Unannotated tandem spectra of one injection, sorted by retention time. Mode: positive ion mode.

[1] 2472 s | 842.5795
{"peaks": {"824.5793": 8,"797.7648": 5,"657.6443": 52,"656.6714": 7,"626.3323": 3,"625.5839": 100,"624.5782": 43,"623.5449": 14,"549.5484": 6,"313.3796": 4}}

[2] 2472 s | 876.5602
{"peaks": {"876.5668": 25,"859.6044": 46,"858.6700": 77,"842.9824": 33,"833.4819": 18,"832.6667": 58,"822.7100": 21,"817.5284": 42,"802.2274": 22,"800.5088": 20,"789.5509": 22,"788.7291": 23,"769.3921": 19,"766.5985": 17,"765.5840": 46,"756.6802": 27,"755.3679": 25,"730.6852": 24,"720.9821": 27,"699.6541": 24,"691.7817": 100,"691.0161": 21,"670.0297": 17,"664.8483": 33,"648.6156": 22,"640.2264": 19,"615.5942": 20,"603.5865": 30,"566.3429": 28,"559.3420": 26,"490.6868": 18,"447.3160": 19,"354.2667": 22,"195.1026": 21,"193.0034": 30,"184.1059": 21}}

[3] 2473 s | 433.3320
{"peaks": {"415.3030": 6,"322.8925": 9,"320.9067": 14,"307.1396": 20,"293.1090": 19,"289.0647": 100,"275.1370": 98,"148.9399": 44,"141.0531": 62,"127.0565": 44}}

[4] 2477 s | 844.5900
{"peaks": {"827.6296": 4,"826.6476": 22,"788.5184": 11,"785.5978": 6,"781.4490": 9,"757.5564": 4,"746.5522": 4,"659.7039": 100,"658.7944": 6,"657.6378": 5,"649.6057": 55,"627.6112": 10,"626.6005": 7,"625.6630": 5,"589.6263": 3,"564.3003": 4,"549.5089": 7,"534.4070": 3,"486.5367": 4,"473.2137": 5,"363.1371": 6,"339.4136": 4,"184.0283": 7}}

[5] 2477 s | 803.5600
{"peaks": {"769.9402": 4,"489.6817": 5,"447.6646": 4,"295.8473": 4,"271.7774": 3,"230.1130": 3,"221.1802": 8,"220.1775": 54,"219.1741": 66,"185.0773": 10,"184.0733": 100,"167.9684": 4,"144.8218": 4}}

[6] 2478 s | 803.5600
{"peaks": {"786.5197": 61,"785.7133": 24,"730.5264": 14,"729.5929": 6,"618.4257": 5,"562.2947": 4,"561.4555": 4,"221.0522": 17,"220.0738": 75,"219.0978": 100,"204.0447": 6,"203.0522": 7}}

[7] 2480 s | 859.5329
{"peaks": {"841.6910": 8,"799.5636": 5,"772.4850": 16,"705.4740": 4,"674.6058": 22,"652.5496": 4,"599.5646": 100,"598.5057": 4,"547.1628": 5,"343.3934": 5,"313.2448": 4,"282.9922": 4}}

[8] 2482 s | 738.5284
{"peaks": {"738.5260": 100,"720.6100": 30,"702.3917": 18,"693.4990": 31,"680.7520": 25,"678.7504": 13,"675.6371": 55,"657.7084": 45,"647.5323": 11,"640.7516": 24,"639.4570": 17,"636.2593": 19,"623.5099": 10,"622.5753": 19,"606.1256": 10,"602.5247": 23,"601.5062": 26,"599.7449": 12,"597.5486": 31,"584.5730": 38,"582.4138": 18,"566.7439": 25,"553.5698": 32,"512.2270": 10,"479.2430": 12,"472.3570": 11,"439.4368": 19,"416.3478": 11,"375.3914": 34,"357.4337": 15,"319.0609": 13,"309.2477": 11,"265.2549": 12,"217.1578": 12,"186.1311": 10,"184.1254": 34}}

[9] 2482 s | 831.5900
{"peaks": {"722.8361": 3,"585.3505": 3,"473.5222": 3,"439.9245": 3,"358.9507": 3,"289.2362": 3,"221.1807": 13,"220.1779": 73,"219.1743": 100,"184.0734": 23,"159.2082": 4}}

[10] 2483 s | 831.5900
{"peaks": {"813.6710": 9,"812.8561": 3,"786.6124": 4,"785.9353": 6,"771.6078": 4,"646.5687": 8,"645.4615": 5,"221.1269": 18,"220.0768": 73,"219.1052": 100,"204.0402": 5,"203.0694": 8}}

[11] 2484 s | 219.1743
{"peaks": {"204.2378": 6,"203.0831": 100,"202.2176": 15,"201.2046": 50,"191.1114": 10,"178.0072": 32,"175.1919": 9,"163.1686": 10,"161.1698": 28,"159.0565": 33,"149.1710": 13,"146.1924": 5,"142.0385": 3,"141.1191": 4,"133.0486": 10,"111.0835": 11}}

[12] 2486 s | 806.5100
{"peaks": {"806.5087": 100,"588.3414": 17,"370.1745": 25,"241.1566": 5,"219.1746": 5,"184.0735": 9,"152.0069": 6}}

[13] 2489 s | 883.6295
{"peaks": {"796.4904": 6,"623.4957": 13,"601.5160": 14,"447.1587": 4,"446.1597": 8,"367.2629": 5,"314.2784": 4,"313.2734": 10,"285.0237": 9,"284.0223": 23,"283.0194": 100,"265.0070": 4,"219.1732": 4,"100.1124": 26}}

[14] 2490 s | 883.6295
{"peaks": {"865.5269": 8,"853.2616": 3,"842.5173": 17,"823.5419": 11,"797.5811": 6,"796.6144": 11,"765.6868": 6,"698.5847": 8,"665.3940": 12,"664.3610": 6,"641.6118": 5,"624.4200": 4,"623.5332": 100,"622.6047": 20,"621.5286": 9,"601.6492": 9,"600.5376": 4,"578.8835": 5,"577.7473": 3,"447.1259": 3,"446.4846": 3,"313.3454": 4,"283.0249": 25}}

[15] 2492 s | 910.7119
{"peaks": {"892.5472": 54,"874.4462": 11,"861.6494": 11,"854.6306": 17,"852.7147": 14,"850.3792": 16,"847.6974": 18,"836.5203": 12,"825.8313": 9,"823.5127": 9,"791.6599": 15,"770.5812": 14,"765.5582": 37,"763.4514": 11,"762.6389": 12,"759.5251": 14,"749.7621": 15,"725.6453": 18,"690.8835": 9,"651.7922": 35,"650.6036": 100,"649.5795": 58,"648.5660": 22,"635.2377": 8,"627.4421": 8,"626.3755": 11,"609.1834": 8,"608.5618": 11,"605.8125": 27,"579.0294": 10,"536.3142": 8,"470.2951": 9,"430.7878": 10,"356.9874": 15,"285.0202": 10,"282.9026": 16}}

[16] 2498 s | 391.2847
{"peaks": {"373.3299": 9,"279.1227": 100,"261.0095": 23,"166.9685": 21,"148.9777": 98,"113.0512": 38}}

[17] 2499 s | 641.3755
{"peaks": {"625.5696": 6,"624.5906": 24,"623.8128": 16,"607.3058": 14,"606.0917": 4,"597.4465": 26,"593.1095": 26,"584.5095": 5,"582.5532": 6,"579.4848": 16,"578.6373": 10,"565.3633": 4,"561.4578": 16,"544.4426": 5,"533.6116": 4,"525.2782": 4,"505.1544": 5,"457.5421": 5,"445.1916": 11,"383.6785": 4,"379.3123": 5,"373.0012": 4,"371.1703": 27,"357.0952": 7,"355.2157": 15,"341.2558": 4,"311.3459": 4,"309.3192": 4,"299.1318": 4,"298.1505": 6,"297.1884": 7,"281.9677": 5,"281.1326": 8,"201.1164": 5,"195.9214": 18,"194.9524": 100}}

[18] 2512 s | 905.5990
{"peaks": {"765.4650": 28,"716.3406": 7,"670.1031": 5,"645.4868": 11,"623.5018": 13,"600.5088": 33,"386.7797": 5,"381.2467": 5,"314.2765": 12,"313.2734": 24,"305.0011": 8,"287.9909": 8,"286.9906": 100,"283.0193": 88,"272.0186": 5,"264.8181": 5,"253.0698": 5,"198.9735": 16,"160.1694": 6,"116.9496": 6,"95.0865": 8}}

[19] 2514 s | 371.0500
{"peaks": {"355.0663": 12,"353.0994": 22,"329.7781": 3,"329.0258": 100,"310.9460": 9,"295.0032": 9,"268.9999": 3,"259.1427": 17,"241.0347": 5,"195.0164": 24,"147.0582": 5,"129.0077": 6}}

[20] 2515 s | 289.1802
{"peaks": {"272.7877": 3,"272.0997": 40,"271.1962": 100,"260.1379": 3,"257.2469": 8,"247.2720": 5,"245.0405": 8,"233.1313": 15,"231.0405": 6,"230.2812": 4,"229.2544": 3,"227.0892": 10,"224.9755": 8,"219.1138": 4,"203.0911": 4,"200.9593": 7,"199.0906": 5,"192.0015": 4,"181.0955": 7,"177.1576": 7,"171.1866": 4,"163.1512": 3,"135.0717": 6,"133.0099": 9,"121.0376": 10,"111.0902": 13,"106.0856": 24,"101.0578": 6}}

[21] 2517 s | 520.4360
{"peaks": {"511.8788": 6,"503.3991": 35,"502.5262": 61,"501.7793": 15,"476.2973": 6,"475.2821": 100,"462.5175": 9,"461.1646": 4,"460.3278": 6,"458.0129": 4,"457.3278": 15,"449.1997": 4,"447.4917": 21,"446.0298": 6,"444.2738": 4,"441.3187": 5,"439.3414": 8,"438.4345": 5,"434.1027": 4,"422.4594": 7,"421.3056": 5,"420.2451": 8,"418.9528": 6,"415.3361": 6,"413.7148": 4,"383.2450": 4,"379.3296": 4,"362.2365": 5,"332.3115": 4,"274.1990": 5,"255.2405": 4,"171.1191": 7,"169.0965": 4,"155.0720": 5,"137.1358": 5,"123.1602": 10}}

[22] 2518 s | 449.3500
{"peaks": {"431.4755": 10,"313.3537": 7,"309.1693": 52,"308.2367": 45,"307.1613": 11,"291.1076": 86,"290.1481": 84,"289.1899": 38,"149.9740": 5,"143.0506": 20,"142.0965": 68,"141.1156": 100,"100.0783": 17,"99.0732": 24,"86.1221": 14,"85.0790": 34}}

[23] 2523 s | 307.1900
{"peaks": {"289.1829": 27,"167.0103": 40,"149.0099": 100,"141.1029": 32,"99.1376": 9}}

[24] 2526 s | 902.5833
{"peaks": {"885.5620": 7,"884.5868": 36,"870.4131": 10,"866.6538": 10,"854.6243": 9,"848.3513": 10,"844.2958": 19,"842.4670": 34,"839.4323": 10,"817.5570": 100,"816.6243": 28,"815.5477": 55,"800.5778": 14,"769.5054": 8,"727.6193": 8,"726.4517": 8,"717.5316": 15,"647.2213": 8,"642.5636": 19,"625.5380": 6,"618.2859": 12,"604.4178": 12,"603.6631": 8,"601.7308": 9,"577.3703": 10,"574.3459": 7,"476.2590": 6,"471.3538": 7,"470.3978": 84,"469.4211": 32,"456.3222": 61,"455.3178": 62,"389.1067": 9,"347.1483": 8,"311.3129": 7,"286.9518": 95}}

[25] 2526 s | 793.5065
{"peaks": {"621.4856": 27,"599.5034": 10,"576.5070": 9,"313.2741": 10,"195.0029": 100,"176.9924": 4}}

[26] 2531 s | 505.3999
{"peaks": {"488.4466": 49,"487.4730": 59,"469.3517": 11,"463.4117": 5,"460.3116": 100,"447.3906": 32,"429.9512": 9,"407.4176": 5,"403.3009": 16,"397.2317": 11,"388.0905": 16,"375.3302": 6,"342.9590": 18,"331.3852": 6,"308.1283": 13,"283.1017": 28,"282.1599": 5,"281.0255": 22,"269.0446": 18,"226.8378": 4,"207.1693": 14,"198.8752": 3,"175.1294": 3,"173.1840": 8,"162.9247": 4,"147.1060": 9,"110.0302": 4}}

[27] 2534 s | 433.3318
{"peaks": {"415.4348": 7,"322.9100": 18,"320.9189": 27,"307.1694": 21,"293.1185": 24,"289.1292": 93,"275.1250": 100,"210.9698": 4,"148.9817": 36,"141.0569": 56,"127.0467": 42,"99.0623": 13,"85.1046": 23}}

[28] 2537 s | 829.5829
{"peaks": {"812.5573": 10,"811.6821": 26,"810.7920": 4,"793.5867": 4,"784.6768": 4,"771.6079": 5,"770.5869": 4,"769.6907": 9,"755.4655": 4,"742.4578": 5,"727.6476": 3,"711.5942": 3,"688.6726": 4,"675.5905": 4,"645.5756": 3,"644.5699": 15,"599.5868": 4,"525.2676": 6,"363.1398": 3,"313.3719": 3,"219.0736": 100,"203.1644": 8,"183.9688": 10}}

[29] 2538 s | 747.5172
{"peaks": {"695.1461": 3,"591.8868": 3,"463.2192": 10,"262.8211": 3,"185.0762": 13,"184.0733": 100,"181.7806": 3,"150.0461": 3,"130.9429": 3}}

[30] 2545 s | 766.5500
{"peaks": {"766.5475": 7,"749.6313": 7,"748.4839": 10,"625.6062": 26,"549.4895": 100}}

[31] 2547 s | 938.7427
{"peaks": {"921.6104": 19,"920.7955": 100,"908.4832": 29,"882.7100": 49,"880.7988": 33,"878.4993": 30,"865.5177": 14,"857.5981": 28,"853.5140": 13,"851.7039": 25,"848.3851": 15,"824.8265": 14,"820.0564": 14,"805.6338": 17,"793.4995": 36,"792.6487": 46,"777.5750": 22,"765.1277": 17,"743.3064": 13,"723.6345": 14,"710.5449": 19,"669.0499": 24,"660.5668": 21,"633.4797": 12,"632.5138": 28,"624.3933": 23,"608.3351": 21,"602.3486": 24,"511.3684": 12,"460.5083": 13,"444.2103": 22,"438.0508": 13,"418.4195": 12,"387.0711": 12,"346.3744": 23,"344.9749": 16}}

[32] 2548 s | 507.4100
{"peaks": {"498.7070": 4,"491.2337": 6,"490.3840": 15,"489.4230": 98,"477.3055": 5,"471.4520": 7,"465.3451": 4,"463.3296": 5,"462.3353": 100,"461.4294": 20,"449.3423": 7,"448.3948": 35,"447.2818": 17,"444.3607": 10,"430.7212": 3,"424.9102": 5,"395.0906": 3,"353.2409": 4,"350.1489": 4,"309.2560": 4,"307.1638": 3,"303.2191": 4,"290.2082": 7,"279.2429": 3,"253.2249": 7,"225.0402": 6,"195.0480": 3,"177.2186": 4,"156.1115": 12,"155.0496": 14,"147.0892": 4,"141.1320": 3,"125.1259": 4,"123.0927": 4}}

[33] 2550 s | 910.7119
{"peaks": {"893.7321": 19,"892.7122": 38,"881.2219": 9,"878.6576": 31,"874.4703": 14,"869.6299": 8,"850.4492": 35,"848.9117": 16,"847.8204": 10,"842.3202": 11,"831.2468": 12,"825.4709": 8,"823.5612": 12,"813.8043": 8,"805.4731": 8,"792.5687": 31,"791.6033": 100,"765.6989": 7,"762.5110": 8,"749.5603": 10,"724.5315": 8,"693.5654": 12,"655.3401": 13,"652.3011": 8,"650.5607": 16,"648.6508": 8,"612.5449": 7,"605.6924": 7,"604.9486": 7,"586.2881": 7,"518.5359": 8,"445.4459": 10,"429.3657": 12,"358.0170": 8,"313.3629": 7,"283.1598": 25}}

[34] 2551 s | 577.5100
{"peaks": {"559.4534": 22,"521.4905": 13,"503.5565": 39,"502.6125": 15,"321.3130": 61,"320.2000": 100,"319.2868": 48,"314.2739": 11,"302.2804": 13,"265.1711": 44,"264.1886": 72,"263.1506": 57,"247.2711": 10,"246.1946": 24,"245.1674": 13,"241.1524": 23,"240.1499": 67,"239.1336": 40,"237.2314": 11,"222.2754": 13,"191.0980": 9,"189.1601": 10,"177.1600": 14,"176.0276": 12,"175.0450": 11,"165.1247": 10,"164.1483": 9,"163.0738": 18,"162.1358": 12,"161.1419": 12,"150.1063": 12,"149.1078": 14,"147.1554": 9,"137.0598": 11,"135.0380": 14,"123.0830": 10}}

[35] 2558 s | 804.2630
{"peaks": {"787.5822": 4,"786.7151": 13,"785.6859": 24,"745.5979": 6,"741.3341": 53,"740.6998": 19,"725.1476": 5,"650.5107": 4,"649.5183": 4,"631.5116": 5,"619.5118": 28,"524.2337": 13,"523.1965": 25,"519.1331": 25,"503.1022": 100,"445.0868": 44,"429.0915": 54,"419.3316": 8,"418.3861": 5,"415.1389": 3,"389.1342": 5,"387.3478": 4,"386.2846": 3,"385.3667": 4,"371.0861": 62,"355.0568": 38,"341.0500": 18,"337.2327": 3,"313.3137": 3,"299.1484": 4,"297.0551": 20,"281.0286": 56,"267.0002": 10,"223.0849": 7,"206.9720": 5,"184.0129": 13}}

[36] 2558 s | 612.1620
{"peaks": {"567.8012": 3,"420.9936": 6,"417.0337": 10,"402.9830": 15,"357.0678": 85,"356.0712": 31,"355.0700": 100,"346.9768": 6,"345.9757": 4,"315.7635": 4,"301.0585": 15,"300.0599": 7,"299.0616": 44,"287.0064": 25,"286.0097": 7,"285.0096": 35,"283.0477": 11,"281.0517": 43,"268.9977": 5,"266.9985": 7,"241.0920": 6,"239.0946": 20,"225.0421": 10,"223.0643": 30,"222.0842": 7,"221.0846": 31,"167.0557": 4,"151.0418": 5,"150.0429": 3,"149.0449": 24}}

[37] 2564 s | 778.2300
{"peaks": {"743.1129": 100,"741.7659": 10,"521.1038": 8,"505.1262": 31,"504.0954": 10,"503.1508": 10,"447.1187": 10,"446.2670": 5,"445.1528": 6,"431.0944": 18,"430.1429": 8,"429.1298": 8,"373.1691": 13,"372.0416": 8,"371.1843": 14,"357.1380": 11,"356.0624": 4,"355.0944": 9,"283.0565": 5,"282.1233": 4,"281.1023": 12,"184.0075": 9}}

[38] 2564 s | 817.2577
{"peaks": {"616.1370": 8,"601.5123": 19,"600.5018": 11,"468.5047": 7,"362.9531": 7,"314.2744": 11,"313.2743": 16,"264.9142": 6,"199.9048": 7,"198.9737": 26,"184.0733": 100,"92.1224": 5}}

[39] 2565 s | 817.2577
{"peaks": {"633.6637": 12,"632.5192": 3,"601.5077": 46,"600.5231": 100,"599.4883": 20}}

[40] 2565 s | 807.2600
{"peaks": {"788.6155": 13,"744.1948": 100,"743.3458": 26,"719.5400": 11,"588.4518": 12,"522.2310": 17,"521.2440": 14,"520.1932": 13,"506.1073": 78,"505.1319": 61,"504.1209": 45,"503.1114": 14,"448.2463": 22,"447.1003": 24,"446.1405": 21,"445.1534": 20,"432.1647": 33,"431.1109": 38,"430.1950": 30,"429.0840": 18,"374.1527": 21,"373.1643": 30,"372.1170": 48,"371.1272": 32,"358.0739": 19,"357.1110": 21,"356.0804": 28,"355.1365": 12,"299.0917": 11,"298.0775": 14,"297.1421": 11,"284.0188": 16,"283.0481": 23,"282.0114": 33,"281.0131": 31,"184.0101": 55}}

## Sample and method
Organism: Mus musculus
Instrument: LTQ Orbitrap Velos
Preparation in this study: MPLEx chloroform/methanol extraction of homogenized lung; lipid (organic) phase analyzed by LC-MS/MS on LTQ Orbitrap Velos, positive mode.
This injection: material: lung; method: lipidomics LC-MS/MS positive mode, LTQ Orbitrap Velos; time: 1 days
Title: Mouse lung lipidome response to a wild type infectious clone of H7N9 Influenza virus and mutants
